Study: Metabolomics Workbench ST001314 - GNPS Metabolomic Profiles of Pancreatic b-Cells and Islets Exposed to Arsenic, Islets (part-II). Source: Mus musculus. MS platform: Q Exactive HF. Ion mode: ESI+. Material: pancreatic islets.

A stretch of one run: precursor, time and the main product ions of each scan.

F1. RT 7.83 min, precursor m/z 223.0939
223.091	999
84.959	601
177.964	373
163.977	273
145.966	250
162.995	193
149.960	175
163.029	152
105.934	144
177.995	135
159.983	120
149.023	112
102.970	106
208.958	101
195.976	97
167.973	88
191.066	86
191.027	85

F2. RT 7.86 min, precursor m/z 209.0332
84.960	999
163.001	328
102.970	148
144.990	122
98.986	66
177.009	45
120.980	43
117.000	39
181.006	38
149.012	30

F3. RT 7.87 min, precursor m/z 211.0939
197.012	999
211.092	391
178.996	189
179.028	94
123.042	90
84.960	89
160.991	82
196.971	71
150.968	70
132.902	59
104.964	55
56.965	52
80.947	52
132.958	46
179.065	42
178.967	42
123.081	39
86.955	37

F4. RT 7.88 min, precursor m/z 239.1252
197.012	999
239.129	705
105.033	316
215.022	299
179.002	266
224.969	179
84.960	112
207.098	101
211.988	95
160.992	89
194.962	71
211.028	60
225.996	52
181.083	47
198.017	46
221.116	44
196.970	44
208.977	39

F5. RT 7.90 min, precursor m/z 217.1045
217.106	999
203.016	661
185.006	205
189.000	148
173.005	121
202.966	83
199.022	52
84.959	48
170.990	48
154.995	48
186.969	36
142.122	34
85.039	32
158.990	28
114.128	26
204.019	25
187.023	25
80.948	24

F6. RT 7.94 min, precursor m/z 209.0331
84.960	999
162.999	319
102.970	166
144.990	105
98.986	63
177.011	53
181.006	46
120.980	40
149.012	39
117.000	38

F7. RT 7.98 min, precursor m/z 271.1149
271.111	999
84.960	237
257.903	194
256.906	162
197.012	156
200.917	130
224.967	83
201.918	78
197.077	76
123.042	69
242.908	64
228.908	62
160.988	53
257.067	53
215.024	47
228.993	47
200.131	43
62.013	40

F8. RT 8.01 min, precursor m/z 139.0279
74.096	999
88.952	456
84.960	278
125.039	173
114.089	170
111.024	166
106.963	74
102.970	65
96.078	57
90.952	48
112.964	32

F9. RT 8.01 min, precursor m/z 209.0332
84.960	999
162.999	340
102.970	165
144.990	112
98.987	52
177.010	51
181.006	49
168.039	47
120.981	46
116.999	38
149.012	33

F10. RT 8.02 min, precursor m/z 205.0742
165.043	999
164.040	360
166.035	132

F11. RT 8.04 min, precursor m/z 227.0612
90.976	999
84.959	458
227.061	272
182.991	234
203.938	212
158.964	133
186.022	127
186.935	126
123.081	121
134.958	118
213.007	112
212.963	108
185.929	108
168.926	105
159.011	93
184.973	84
130.907	84
214.928	68

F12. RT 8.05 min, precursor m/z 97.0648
97.065	999
69.045	342
79.055	114
